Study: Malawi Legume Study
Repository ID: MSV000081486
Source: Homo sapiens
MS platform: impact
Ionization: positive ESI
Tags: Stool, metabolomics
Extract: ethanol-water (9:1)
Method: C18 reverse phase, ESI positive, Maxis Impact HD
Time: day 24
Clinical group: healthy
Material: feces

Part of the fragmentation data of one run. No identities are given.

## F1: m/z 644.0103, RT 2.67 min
BEGIN PEAKS
299.010 10
451.532 8
477.990 10
524.540 9
541.907 7
602.026 27
641.008 22
641.083 8
641.949 8
644.006 100
END PEAKS

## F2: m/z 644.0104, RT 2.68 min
BEGIN PEAKS
273.029 5
430.962 6
450.476 5
541.998 5
582.013 8
582.053 5
602.023 14
641.008 23
642.275 6
644.009 100
END PEAKS

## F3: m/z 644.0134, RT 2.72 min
BEGIN PEAKS
213.124 3
295.004 3
455.989 5
503.060 3
559.096 4
602.012 4
602.043 4
641.004 19
641.506 12
644.012 100
END PEAKS

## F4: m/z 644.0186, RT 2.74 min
BEGIN PEAKS
213.121 9
232.932 7
435.990 6
444.893 7
562.008 8
573.122 6
602.024 22
641.009 25
641.510 20
644.009 100
END PEAKS

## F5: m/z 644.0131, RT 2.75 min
BEGIN PEAKS
212.098 6
213.122 7
290.933 5
314.178 6
371.967 7
439.407 5
602.029 12
641.003 26
641.494 5
644.011 100
END PEAKS

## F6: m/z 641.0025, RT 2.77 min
BEGIN PEAKS
208.924 30
360.044 32
365.218 33
597.088 48
601.967 31
602.026 41
621.965 36
622.028 32
622.055 34
640.998 100
END PEAKS

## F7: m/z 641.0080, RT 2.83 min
BEGIN PEAKS
167.987 12
302.120 12
342.170 11
366.194 11
427.999 12
518.785 12
541.172 11
582.007 12
602.018 64
641.002 100
END PEAKS

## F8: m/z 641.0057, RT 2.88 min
BEGIN PEAKS
233.987 15
242.886 16
244.093 16
357.072 16
559.977 16
572.822 16
598.326 15
602.024 47
638.954 17
641.002 100
END PEAKS

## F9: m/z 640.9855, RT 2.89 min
BEGIN PEAKS
227.929 20
291.079 25
399.203 19
459.971 17
582.025 18
602.019 100
603.022 19
619.431 23
622.031 21
637.980 20
END PEAKS

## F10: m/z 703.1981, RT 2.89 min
BEGIN PEAKS
162.056 26
299.017 10
306.949 10
389.903 11
584.105 10
643.522 12
643.955 11
644.010 100
663.480 12
703.202 16
END PEAKS

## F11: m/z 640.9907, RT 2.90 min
BEGIN PEAKS
169.056 19
217.045 22
268.310 27
371.969 23
518.011 28
533.144 24
544.656 23
562.006 29
602.019 100
616.004 21
END PEAKS

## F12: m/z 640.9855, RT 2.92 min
BEGIN PEAKS
121.092 22
215.036 23
285.016 20
393.421 21
422.132 21
519.998 27
582.018 45
602.019 100
637.983 23
638.362 24
END PEAKS

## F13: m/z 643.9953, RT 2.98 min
BEGIN PEAKS
320.058 15
332.953 15
466.495 15
562.011 16
582.020 18
602.015 42
603.035 16
622.025 21
641.001 100
641.508 53
END PEAKS

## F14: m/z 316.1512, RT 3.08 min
BEGIN PEAKS
102.972 7
137.056 11
149.060 100
160.093 6
222.137 5
227.091 7
237.943 5
256.090 6
259.934 5
289.090 6
END PEAKS

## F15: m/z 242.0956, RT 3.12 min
BEGIN PEAKS
122.039 10
137.060 36
144.057 10
174.043 12
187.107 11
197.020 17
211.031 12
211.068 19
215.020 14
242.095 100
END PEAKS

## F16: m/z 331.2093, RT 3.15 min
BEGIN PEAKS
93.068 6
149.062 7
203.062 15
232.917 6
233.291 7
264.173 6
265.258 7
305.956 6
329.201 15
331.210 100
END PEAKS

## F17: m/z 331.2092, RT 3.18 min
BEGIN PEAKS
149.058 15
169.138 8
179.081 6
199.034 7
207.124 7
261.995 8
279.132 7
302.901 6
329.123 7
331.213 100
END PEAKS

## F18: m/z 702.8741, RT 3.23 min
BEGIN PEAKS
116.075 12
141.068 11
324.010 12
369.013 12
414.092 10
557.205 10
567.192 10
644.012 100
645.009 11
678.004 10
END PEAKS

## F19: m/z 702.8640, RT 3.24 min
BEGIN PEAKS
86.096 10
169.139 10
343.189 10
552.901 10
622.029 24
644.010 100
645.992 11
658.706 12
693.292 15
702.873 21
END PEAKS

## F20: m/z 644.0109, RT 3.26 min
BEGIN PEAKS
197.164 4
285.141 4
315.141 4
408.142 4
518.010 7
602.028 13
640.967 5
641.006 25
641.504 8
644.009 100
END PEAKS

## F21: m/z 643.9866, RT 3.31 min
BEGIN PEAKS
134.959 28
189.045 32
518.055 28
521.999 31
523.195 28
546.107 32
602.032 100
631.023 36
641.004 83
641.504 91
END PEAKS

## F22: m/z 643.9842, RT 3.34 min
BEGIN PEAKS
183.010 30
187.950 28
332.051 29
439.014 34
481.259 35
506.776 30
602.023 81
641.001 100
641.359 64
641.509 31
END PEAKS

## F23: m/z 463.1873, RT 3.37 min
BEGIN PEAKS
121.103 11
189.116 10
235.002 10
243.940 13
269.128 16
299.103 13
420.510 12
454.894 12
461.231 11
463.183 100
END PEAKS

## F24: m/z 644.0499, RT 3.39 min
BEGIN PEAKS
263.950 37
357.229 32
378.865 35
518.010 41
542.234 32
588.349 32
602.018 58
641.004 100
641.511 39
642.004 50
END PEAKS

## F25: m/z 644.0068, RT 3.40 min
BEGIN PEAKS
332.924 3
439.971 3
518.009 3
533.809 3
562.013 4
599.955 3
602.021 16
641.007 11
641.496 3
644.010 100
END PEAKS

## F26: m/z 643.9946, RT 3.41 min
BEGIN PEAKS
229.917 22
303.061 25
393.067 22
404.685 24
517.991 30
554.544 28
602.027 48
622.040 33
640.991 100
641.506 47
END PEAKS

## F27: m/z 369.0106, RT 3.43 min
BEGIN PEAKS
135.119 45
229.927 43
247.934 57
263.048 42
288.238 42
331.402 59
349.010 100
357.231 47
360.017 47
367.227 67
END PEAKS

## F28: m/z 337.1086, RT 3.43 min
BEGIN PEAKS
77.090 4
86.095 4
175.038 5
276.889 4
289.008 4
310.106 5
314.846 5
317.054 4
335.190 4
337.105 100
END PEAKS

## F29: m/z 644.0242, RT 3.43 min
BEGIN PEAKS
147.045 35
395.085 35
395.998 48
520.628 36
582.016 44
593.072 38
602.025 70
610.711 37
641.004 100
641.499 55
END PEAKS

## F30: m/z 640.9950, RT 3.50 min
BEGIN PEAKS
329.959 28
418.123 27
508.819 24
539.330 25
562.016 27
566.205 25
602.035 78
603.008 31
622.033 43
641.003 100
END PEAKS

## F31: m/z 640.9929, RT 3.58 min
BEGIN PEAKS
181.037 23
242.133 24
246.933 30
299.135 27
351.968 24
378.258 23
427.020 30
602.013 41
637.984 29
640.999 100
END PEAKS

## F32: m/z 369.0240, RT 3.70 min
BEGIN PEAKS
86.096 73
186.043 46
245.939 93
246.924 46
254.920 49
285.986 48
303.096 49
338.008 89
349.006 100
367.219 52
END PEAKS

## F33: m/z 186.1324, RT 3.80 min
BEGIN PEAKS
77.006 13
84.958 12
107.053 14
145.108 12
162.009 16
163.117 100
164.125 13
181.128 42
181.940 12
186.130 26
END PEAKS

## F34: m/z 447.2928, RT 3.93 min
BEGIN PEAKS
172.790 6
175.109 6
254.921 6
261.976 6
291.088 5
316.185 5
337.194 6
382.013 6
428.960 6
447.290 100
END PEAKS

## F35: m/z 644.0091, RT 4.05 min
BEGIN PEAKS
129.106 7
205.107 9
352.931 9
423.316 8
476.064 8
479.262 8
583.985 8
641.002 39
641.516 11
644.010 100
END PEAKS

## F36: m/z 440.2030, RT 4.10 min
BEGIN PEAKS
134.036 6
145.031 16
166.997 7
177.056 100
178.059 13
212.085 7
325.104 8
326.110 9
411.428 7
419.069 7
END PEAKS

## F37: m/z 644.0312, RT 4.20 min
BEGIN PEAKS
172.034 71
182.986 71
402.145 58
495.111 54
530.367 53
574.981 59
582.053 56
594.503 64
602.031 76
641.002 100
END PEAKS

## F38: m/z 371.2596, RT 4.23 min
BEGIN PEAKS
210.922 48
229.920 51
246.921 70
247.933 70
309.731 64
338.666 56
338.973 52
349.002 100
353.958 53
358.009 71
END PEAKS

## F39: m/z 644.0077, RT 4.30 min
BEGIN PEAKS
133.973 8
244.064 9
315.102 10
345.931 9
420.101 8
463.280 11
525.106 9
603.011 8
640.988 42
644.007 100
END PEAKS

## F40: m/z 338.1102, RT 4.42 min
BEGIN PEAKS
129.092 11
136.921 10
156.078 13
265.099 15
295.192 12
305.021 11
318.837 14
320.168 12
322.984 11
338.106 100
END PEAKS

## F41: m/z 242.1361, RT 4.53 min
BEGIN PEAKS
93.069 14
169.071 16
170.077 12
175.023 10
177.084 10
179.083 8
206.116 10
224.128 100
233.133 87
242.137 71
END PEAKS

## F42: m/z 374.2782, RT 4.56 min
BEGIN PEAKS
145.101 5
185.132 5
199.150 6
213.164 7
239.180 8
245.154 10
337.254 8
355.264 100
356.267 31
374.278 12
END PEAKS

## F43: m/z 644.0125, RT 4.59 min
BEGIN PEAKS
101.985 9
177.056 10
203.023 13
249.021 9
299.139 15
334.030 9
467.310 11
552.323 9
602.026 18
644.008 100
END PEAKS

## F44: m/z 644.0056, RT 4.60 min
BEGIN PEAKS
142.940 8
183.960 8
199.901 8
339.070 8
478.997 8
534.007 7
534.467 14
602.041 10
641.044 9
644.003 100
END PEAKS

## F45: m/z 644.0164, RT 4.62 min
BEGIN PEAKS
99.979 9
188.097 11
265.158 10
289.020 14
289.940 10
386.981 9
530.039 9
530.084 9
584.114 10
644.011 100
END PEAKS

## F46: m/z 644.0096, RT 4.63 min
BEGIN PEAKS
127.033 8
140.991 8
195.024 8
223.124 10
302.131 8
323.926 8
453.170 10
622.030 9
641.015 17
644.013 100
END PEAKS

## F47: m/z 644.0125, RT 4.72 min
BEGIN PEAKS
99.987 8
244.044 7
300.940 8
465.191 6
574.973 6
586.210 6
602.025 7
623.932 6
641.002 38
644.007 100
END PEAKS

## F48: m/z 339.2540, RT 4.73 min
BEGIN PEAKS
99.081 4
159.089 4
160.069 4
182.031 5
209.150 4
301.751 4
305.216 5
318.686 4
337.105 100
339.252 39
END PEAKS

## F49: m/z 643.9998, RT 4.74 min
BEGIN PEAKS
161.026 52
333.143 54
356.997 51
409.477 62
519.987 52
561.466 57
609.026 63
640.933 52
640.994 100
641.508 75
END PEAKS

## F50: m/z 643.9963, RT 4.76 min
BEGIN PEAKS
81.031 25
140.998 26
203.996 33
273.908 24
274.942 45
367.944 24
533.010 30
602.024 63
640.997 100
641.505 46
END PEAKS

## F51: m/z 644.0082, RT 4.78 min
BEGIN PEAKS
205.091 11
209.940 13
242.171 10
285.161 10
477.992 10
576.155 11
591.633 11
602.014 15
640.999 14
644.010 100
END PEAKS

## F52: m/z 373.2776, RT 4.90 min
BEGIN PEAKS
254.929 61
269.942 87
313.943 76
323.904 65
338.396 63
349.972 63
355.262 61
358.014 100
371.261 85
373.280 61
END PEAKS

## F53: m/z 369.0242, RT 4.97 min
BEGIN PEAKS
85.027 59
109.101 76
123.058 82
149.080 86
153.002 65
185.943 69
267.942 100
273.115 61
355.957 65
357.729 67
END PEAKS

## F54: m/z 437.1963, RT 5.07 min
BEGIN PEAKS
124.033 10
223.150 9
299.263 13
326.682 10
327.237 9
331.956 9
350.141 8
354.924 9
355.651 9
437.192 100
END PEAKS

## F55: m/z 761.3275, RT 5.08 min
BEGIN PEAKS
154.932 4
239.116 4
241.134 5
253.046 3
299.139 100
300.140 21
475.175 59
476.174 18
477.164 6
758.100 4
END PEAKS

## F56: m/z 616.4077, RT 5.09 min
BEGIN PEAKS
245.936 73
246.921 75
247.934 79
287.945 72
331.958 67
351.967 59
393.972 68
413.981 50
455.991 55
540.005 100
END PEAKS

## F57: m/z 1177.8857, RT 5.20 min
BEGIN PEAKS
195.138 4
339.271 3
357.280 100
358.285 29
359.286 4
375.292 11
376.298 3
785.591 37
786.597 20
787.597 4
END PEAKS

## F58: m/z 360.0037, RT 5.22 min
BEGIN PEAKS
119.086 12
121.103 10
135.114 5
147.117 12
150.135 5
163.082 7
215.144 7
216.181 7
357.279 6
358.281 100
END PEAKS

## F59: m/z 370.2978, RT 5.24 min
BEGIN PEAKS
85.029 95
157.010 50
229.925 45
247.934 54
268.265 80
343.870 48
349.011 100
353.849 43
358.013 59
359.989 43
END PEAKS

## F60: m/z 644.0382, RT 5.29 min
BEGIN PEAKS
246.968 75
286.069 68
286.993 82
451.461 84
550.723 75
563.055 95
610.296 75
637.112 80
641.000 73
641.368 100
END PEAKS

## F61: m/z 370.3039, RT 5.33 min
BEGIN PEAKS
85.027 54
243.945 57
247.934 100
269.263 41
270.101 41
311.033 43
341.984 48
348.001 49
348.425 51
357.222 40
END PEAKS

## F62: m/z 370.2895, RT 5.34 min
BEGIN PEAKS
99.083 62
209.191 44
247.934 100
289.975 50
296.954 46
307.997 56
327.779 67
339.004 76
358.003 56
360.019 65
END PEAKS

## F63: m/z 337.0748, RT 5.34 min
BEGIN PEAKS
151.071 63
189.917 53
222.107 39
247.132 100
281.126 56
290.939 46
291.200 61
293.764 46
295.124 39
335.183 53
END PEAKS

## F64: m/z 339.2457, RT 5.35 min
BEGIN PEAKS
95.013 6
181.085 6
230.196 6
247.121 13
251.036 6
297.895 6
331.218 7
337.068 20
337.104 100
337.219 7
END PEAKS

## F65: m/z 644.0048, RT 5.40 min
BEGIN PEAKS
83.966 10
278.911 8
308.946 8
373.974 7
503.206 9
540.044 8
600.401 8
602.020 7
641.010 21
644.007 100
END PEAKS

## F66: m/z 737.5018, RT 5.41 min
BEGIN PEAKS
84.081 2
271.042 2
279.230 2
325.158 2
640.802 2
688.548 2
694.080 2
733.562 2
735.474 2
737.503 100
END PEAKS

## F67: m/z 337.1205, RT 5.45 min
BEGIN PEAKS
99.987 35
154.929 53
168.868 38
173.905 44
282.898 40
290.899 38
309.275 40
312.104 62
331.201 55
335.223 100
END PEAKS

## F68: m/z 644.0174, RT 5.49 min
BEGIN PEAKS
277.034 7
305.019 7
411.046 6
430.422 7
470.686 6
557.323 6
595.257 10
615.876 7
617.062 8
644.009 100
END PEAKS

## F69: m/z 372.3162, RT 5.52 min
BEGIN PEAKS
212.916 17
227.997 20
247.934 20
268.270 17
313.945 24
341.317 19
348.003 24
358.008 35
370.299 27
372.313 100
END PEAKS

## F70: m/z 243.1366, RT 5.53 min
BEGIN PEAKS
110.973 7
132.966 10
160.923 7
174.005 11
191.039 7
194.952 9
195.045 9
219.031 11
221.989 8
243.137 100
END PEAKS

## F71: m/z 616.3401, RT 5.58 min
BEGIN PEAKS
243.945 62
245.938 100
246.922 67
247.937 81
329.958 51
331.955 49
393.971 54
413.980 52
539.999 58
558.015 59
END PEAKS

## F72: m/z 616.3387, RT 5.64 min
BEGIN PEAKS
243.941 57
245.938 100
246.924 61
247.937 64
289.945 69
290.929 41
331.958 71
393.972 65
475.995 51
539.997 65
END PEAKS

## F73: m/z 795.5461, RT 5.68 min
BEGIN PEAKS
232.841 2
370.969 2
609.117 2
655.402 2
658.266 2
678.888 2
688.998 2
715.383 2
729.939 2
795.545 100
END PEAKS

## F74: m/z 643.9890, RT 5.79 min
BEGIN PEAKS
266.879 51
289.908 59
296.792 49
339.289 100
509.090 51
558.267 76
569.123 56
582.021 67
641.001 89
642.364 59
END PEAKS

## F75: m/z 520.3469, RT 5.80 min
BEGIN PEAKS
104.104 28
115.078 12
124.999 11
176.986 11
184.073 68
215.946 10
499.732 11
518.334 12
518.360 15
520.346 100
END PEAKS

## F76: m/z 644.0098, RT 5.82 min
BEGIN PEAKS
205.980 8
301.053 11
303.203 8
316.107 10
317.052 10
339.302 16
477.126 9
489.982 8
642.349 15
644.011 100
END PEAKS

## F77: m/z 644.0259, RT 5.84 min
BEGIN PEAKS
219.040 93
345.188 70
532.040 70
561.539 77
603.028 80
609.377 89
622.020 82
640.700 75
640.999 100
642.362 75
END PEAKS

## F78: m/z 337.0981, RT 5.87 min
BEGIN PEAKS
97.102 66
127.076 58
137.062 54
194.994 76
206.877 78
249.189 100
263.018 56
269.154 70
319.192 88
335.207 58
END PEAKS

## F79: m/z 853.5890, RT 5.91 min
BEGIN PEAKS
136.921 9
184.071 16
328.854 10
341.240 9
381.410 11
421.011 9
582.500 11
769.910 12
807.675 10
853.586 100
END PEAKS

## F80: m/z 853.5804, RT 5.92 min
BEGIN PEAKS
104.108 5
193.079 4
197.915 4
238.035 4
367.161 4
463.184 4
697.586 6
723.593 4
768.033 5
853.586 100
END PEAKS

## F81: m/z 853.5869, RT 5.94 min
BEGIN PEAKS
181.944 4
184.076 4
206.946 4
224.065 5
319.206 5
497.347 4
579.026 4
591.154 4
621.261 4
853.585 100
END PEAKS

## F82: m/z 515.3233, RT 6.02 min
BEGIN PEAKS
80.942 8
144.036 8
154.993 7
180.933 7
221.033 9
341.016 8
374.099 8
463.039 8
482.414 9
515.324 100
END PEAKS

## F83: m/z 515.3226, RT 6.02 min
BEGIN PEAKS
104.105 12
184.068 19
238.165 11
238.962 9
308.276 12
328.307 10
464.986 11
470.113 9
474.178 9
515.317 100
END PEAKS

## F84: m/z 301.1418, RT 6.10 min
BEGIN PEAKS
98.102 70
133.086 54
149.132 52
192.185 63
271.045 63
275.052 54
288.072 72
297.073 78
299.110 57
299.183 100
END PEAKS

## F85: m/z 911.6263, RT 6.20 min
BEGIN PEAKS
431.755 10
453.701 10
466.061 11
485.024 9
807.983 9
831.749 10
843.969 9
859.054 14
862.972 10
911.626 100
END PEAKS

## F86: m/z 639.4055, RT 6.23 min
BEGIN PEAKS
270.078 7
338.166 9
385.296 7
430.756 7
436.132 7
511.089 7
531.311 7
549.803 8
576.799 13
639.409 100
END PEAKS

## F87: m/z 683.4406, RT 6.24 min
BEGIN PEAKS
213.080 9
263.064 6
458.200 7
476.850 6
640.078 7
640.304 8
656.027 6
680.456 7
680.498 8
683.438 100
END PEAKS

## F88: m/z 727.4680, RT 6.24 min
BEGIN PEAKS
230.110 6
280.267 6
286.114 7
383.194 5
466.122 5
486.276 6
641.363 8
672.029 7
696.152 6
727.459 100
END PEAKS

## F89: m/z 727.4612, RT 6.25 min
BEGIN PEAKS
127.086 7
186.941 6
364.261 7
376.198 7
407.058 9
415.177 7
448.172 7
466.116 9
692.166 7
727.459 100
END PEAKS

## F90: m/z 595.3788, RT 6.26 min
BEGIN PEAKS
137.129 4
221.026 4
293.194 4
313.275 3
336.215 3
450.964 5
493.390 5
546.337 4
575.307 4
595.382 100
END PEAKS

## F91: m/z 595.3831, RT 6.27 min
BEGIN PEAKS
87.044 5
171.067 4
303.184 4
304.904 5
338.274 3
343.176 3
449.770 4
510.285 5
552.467 3
595.384 100
END PEAKS

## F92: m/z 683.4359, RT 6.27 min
BEGIN PEAKS
250.119 8
286.923 6
378.229 6
450.128 6
477.233 6
539.514 10
597.341 6
607.207 6
618.044 6
683.432 100
END PEAKS

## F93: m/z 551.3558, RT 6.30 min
BEGIN PEAKS
104.108 3
273.099 3
274.769 4
339.219 7
370.249 4
445.766 4
498.863 3
510.015 4
548.298 4
551.360 100
END PEAKS

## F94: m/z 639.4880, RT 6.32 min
BEGIN PEAKS
321.211 21
339.172 3
339.223 100
340.225 20
357.233 86
358.236 20
359.238 3
375.244 36
376.245 9
639.487 76
END PEAKS

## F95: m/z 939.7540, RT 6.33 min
BEGIN PEAKS
321.212 7
339.222 40
340.225 7
345.239 13
357.233 44
358.236 8
375.242 21
639.488 100
640.492 42
641.494 9
END PEAKS

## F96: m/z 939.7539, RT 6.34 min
BEGIN PEAKS
321.212 8
339.222 40
340.224 8
345.240 10
357.232 46
358.237 11
375.244 22
639.489 100
640.491 42
641.495 8
END PEAKS

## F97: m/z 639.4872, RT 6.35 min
BEGIN PEAKS
321.213 15
339.184 6
339.223 94
340.225 20
357.233 100
358.236 12
359.242 4
375.244 39
376.247 10
639.490 80
END PEAKS

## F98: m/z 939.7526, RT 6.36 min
BEGIN PEAKS
321.211 6
339.223 43
340.226 8
357.233 46
358.235 11
375.243 18
376.247 6
639.488 100
640.490 43
641.481 12
END PEAKS

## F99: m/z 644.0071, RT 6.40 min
BEGIN PEAKS
109.029 6
134.091 7
189.106 8
343.223 7
345.236 13
441.355 7
508.488 9
640.549 6
641.427 8
644.009 100
END PEAKS

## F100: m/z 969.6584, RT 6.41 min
BEGIN PEAKS
128.954 94
183.156 79
240.139 100
282.190 82
315.140 79
328.849 85
333.002 79
452.998 82
496.107 88
967.190 82
END PEAKS
